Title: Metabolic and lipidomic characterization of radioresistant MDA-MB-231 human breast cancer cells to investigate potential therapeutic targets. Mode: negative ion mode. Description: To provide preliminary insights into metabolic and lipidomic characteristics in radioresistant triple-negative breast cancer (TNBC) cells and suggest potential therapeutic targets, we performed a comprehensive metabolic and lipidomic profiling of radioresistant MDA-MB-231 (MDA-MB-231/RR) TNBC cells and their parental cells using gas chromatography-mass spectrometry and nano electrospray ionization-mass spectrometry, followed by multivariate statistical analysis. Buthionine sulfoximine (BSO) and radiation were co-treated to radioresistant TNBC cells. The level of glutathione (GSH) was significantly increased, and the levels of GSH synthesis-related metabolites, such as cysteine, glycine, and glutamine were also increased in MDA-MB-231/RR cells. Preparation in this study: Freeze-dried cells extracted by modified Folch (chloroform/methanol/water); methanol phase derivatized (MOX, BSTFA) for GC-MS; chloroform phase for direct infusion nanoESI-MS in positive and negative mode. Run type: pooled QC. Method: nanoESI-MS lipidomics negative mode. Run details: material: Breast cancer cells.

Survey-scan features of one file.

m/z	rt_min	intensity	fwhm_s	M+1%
587.0	1.61	9.4e3	4	-
586.6	1.61	8.7e3	2	-
747.6	1.61	7.7e3	4	-
562.5	1.61	1.4e4	2	-
564.9	1.61	1.3e4	8	-
786.9	1.61	9.5e3	8	-
536.2	1.61	8.7e3	17	-
534.7	1.61	8.5e3	3	-
611.1	1.62	7.5e3	4	-
885.6	1.62	1.1e4	8	37
582.8	1.63	7.6e3	15	-
565.0	1.63	1.3e4	9	-
885.7	1.63	1.0e4	1	51
585.0	1.63	1.6e4	7	-
566.1	1.63	9.1e3	7	-
564.0	1.63	1.3e4	17	-
785.4	1.63	9.7e3	2	-
787.0	1.63	1.0e4	8	-
747.5	1.64	7.3e3	3	70
537.1	1.64	1.7e4	13	-
535.1	1.64	1.1e4	4	-
807.8	1.65	7.4e3	15	-
610.8	1.65	7.3e3	6	-
594.1	1.65	1.1e4	5	-
586.7	1.65	9.0e3	4	-
561.9	1.66	8.8e3	14	-
787.9	1.66	8.8e3	3	-
560.8	1.66	8.0e3	3	-
564.1	1.66	1.2e4	11	-
584.2	1.66	1.1e4	8	-
562.1	1.66	9.2e3	11	-
788.4	1.66	1.2e4	11	63
584.6	1.66	1.3e4	7	-
786.0	1.67	1.4e4	4	-
586.9	1.67	9.3e3	10	-
616.1	1.67	7.3e3	4	-
787.4	1.67	7.8e3	3	-
759.8	1.67	7.4e3	2	-
537.1	1.67	1.2e4	1	-
608.9	1.67	8.2e3	15	-
